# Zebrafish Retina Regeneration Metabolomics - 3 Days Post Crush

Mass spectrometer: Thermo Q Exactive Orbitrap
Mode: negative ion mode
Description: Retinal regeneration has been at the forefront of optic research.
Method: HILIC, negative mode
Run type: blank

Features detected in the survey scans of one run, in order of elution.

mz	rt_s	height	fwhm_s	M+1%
172.939	219	3.1e4	10	-
130.040	220	1.2e5	150	-
169.835	220	7.1e4	48	-
318.887	220	6.4e4	57	-
158.910	220	4.5e4	10	-
157.872	220	4.5e4	13	-
194.910	220	3.5e4	12	-
136.966	222	4.5e4	28	-
288.899	222	3.3e4	8	-
182.954	223	4.5e4	80	-
201.113	223	3.6e4	23	-
71.013	224	5.0e4	125	-
215.129	224	3.1e4	7	-
194.111	225	3.6e4	6	-
170.090	225	3.1e4	15	-
247.797	225	3.1e4	13	-
180.956	226	9.8e4	82	-
236.919	226	8.4e4	41	-
292.837	226	5.7e4	62	-
314.896	226	5.3e4	55	-
204.942	226	5.1e4	24	-
162.931	226	4.4e4	44	-
187.061	226	2.8e4	7	-
295.832	227	1.2e5	62	-
191.857	227	5.3e4	47	-
158.909	227	4.4e4	15	-
157.872	227	3.7e4	5	-
315.928	227	2.7e4	10	-
604.496	228	1.7e5	4	-
138.987	228	1.4e5	44	-
394.868	228	7.1e4	51	-
580.451	228	5.1e4	4	-
398.900	228	3.8e4	16	-
264.855	229	3.6e4	16	-
274.881	229	2.8e4	9	-
250.084	230	4.8e4	23	-
135.055	230	3.1e4	7	-
142.924	231	1.1e5	38	-
121.030	231	8.4e4	41	-
173.829	231	4.9e4	67	-
